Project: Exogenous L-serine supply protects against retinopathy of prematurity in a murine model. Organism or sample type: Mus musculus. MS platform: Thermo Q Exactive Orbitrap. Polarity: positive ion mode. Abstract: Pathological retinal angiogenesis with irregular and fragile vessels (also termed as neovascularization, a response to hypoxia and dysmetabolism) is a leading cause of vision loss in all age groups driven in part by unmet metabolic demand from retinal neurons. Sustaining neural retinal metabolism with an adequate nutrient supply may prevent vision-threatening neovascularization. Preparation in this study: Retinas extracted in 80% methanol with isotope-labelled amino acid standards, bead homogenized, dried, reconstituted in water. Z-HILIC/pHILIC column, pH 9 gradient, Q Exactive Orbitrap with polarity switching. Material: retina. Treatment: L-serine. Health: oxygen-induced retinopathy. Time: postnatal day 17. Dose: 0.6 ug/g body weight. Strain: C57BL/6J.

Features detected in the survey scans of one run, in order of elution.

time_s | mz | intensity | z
255 | 227.1744 | 4.5e4 | -
255 | 178.0348 | 3.1e4 | -
255 | 166.0648 | 2.5e4 | -
257 | 100.0759 | 2.4e5 | -
259 | 128.0263 | 2.2e4 | -
262 | 342.9473 | 2.1e5 | -
262 | 344.9452 | 8.7e4 | -
262 | 88.0509 | 5.5e4 | -
262 | 111.0553 | 5.1e4 | -
262 | 102.0663 | 3.5e4 | -
262 | 117.0659 | 3.3e4 | -
262 | 89.0349 | 2.6e4 | -
262 | 128.0814 | 2.2e4 | -
263 | 296.9774 | 1.2e5 | -
263 | 146.0629 | 6.8e4 | -
263 | 127.0387 | 3.2e4 | -
266 | 123.0791 | 1.3e5 | -
266 | 191.9889 | 3.7e4 | -
267 | 464.9925 | 1.6e5 | 1
267 | 211.0969 | 8.7e4 | -
267 | 448.9738 | 2.3e4 | -
269 | 304.9140 | 1.3e5 | -
269 | 237.9932 | 2.3e4 | -
272 | 86.0604 | 9.7e4 | -
272 | 324.0362 | 5.9e4 | -
272 | 313.9811 | 4.7e4 | -
272 | 78.3571 | 3.2e4 | -
272 | 236.0173 | 3.2e4 | -
272 | 286.2000 | 3.0e4 | -
273 | 206.1378 | 1.4e5 | -
273 | 323.0440 | 7.9e4 | -
273 | 298.9758 | 6.8e4 | -
273 | 84.6615 | 4.0e4 | -
273 | 115.5347 | 3.9e4 | -
273 | 78.3245 | 3.1e4 | -
273 | 106.0289 | 2.6e4 | -
273 | 787.6659 | 2.3e4 | -
273 | 570.0139 | 2.2e4 | -
275 | 321.0457 | 1.5e5 | -
275 | 311.9831 | 1.0e5 | -
275 | 466.9901 | 8.8e4 | -
275 | 493.0235 | 6.1e4 | -
275 | 123.4330 | 4.4e4 | -
275 | 152.0992 | 4.4e4 | -
275 | 221.8648 | 3.6e4 | -
275 | 489.6253 | 3.3e4 | -
275 | 100.6432 | 3.0e4 | -
275 | 495.0211 | 2.5e4 | -
275 | 88.4558 | 2.4e4 | -
276 | 79.0416 | 2.5e5 | -
276 | 168.1223 | 1.0e5 | -
276 | 130.0859 | 5.5e4 | -
276 | 330.2261 | 5.4e4 | -
276 | 375.9448 | 4.4e4 | -
276 | 95.0606 | 4.1e4 | -
276 | 78.3556 | 4.0e4 | -
276 | 100.6440 | 3.9e4 | -
276 | 157.2566 | 3.9e4 | -
276 | 78.3546 | 3.6e4 | -
276 | 234.0062 | 3.1e4 | -
276 | 78.0330 | 3.1e4 | -
276 | 69.8907 | 3.0e4 | -
276 | 67.6151 | 2.8e4 | -
276 | 88.4574 | 2.8e4 | -
276 | 279.5678 | 2.7e4 | -
276 | 683.8537 | 2.5e4 | -
276 | 69.8926 | 2.4e4 | -
276 | 87.7180 | 2.3e4 | -
276 | 190.0494 | 2.2e4 | -
277 | 84.6609 | 6.9e4 | -
277 | 340.3924 | 5.4e4 | -
277 | 118.0863 | 4.3e4 | -
277 | 187.1480 | 4.2e4 | -
277 | 115.5355 | 4.1e4 | -
277 | 69.8920 | 3.9e4 | -
277 | 905.8020 | 3.5e4 | -
277 | 629.0299 | 3.4e4 | -
277 | 78.3250 | 3.2e4 | -
277 | 69.8656 | 3.0e4 | -
277 | 121.9122 | 2.9e4 | -
277 | 78.3870 | 2.6e4 | -
279 | 168.0681 | 2.4e5 | -
279 | 232.0080 | 7.5e4 | -
279 | 78.0339 | 5.2e4 | -
279 | 221.8665 | 4.9e4 | -
279 | 228.0007 | 4.5e4 | -
279 | 78.3567 | 4.1e4 | -
279 | 116.0707 | 3.8e4 | -
279 | 69.8914 | 3.3e4 | -
279 | 147.0546 | 3.2e4 | -
279 | 67.3110 | 2.9e4 | -
279 | 88.8581 | 2.6e4 | -
279 | 82.9538 | 2.5e4 | -
279 | 157.2548 | 2.2e4 | -
280 | 298.9198 | 1.3e5 | -
280 | 105.0448 | 1.2e5 | -
280 | 226.0025 | 1.0e5 | -
280 | 122.6785 | 6.7e4 | -
280 | 574.6340 | 4.0e4 | -
280 | 88.4570 | 3.9e4 | -
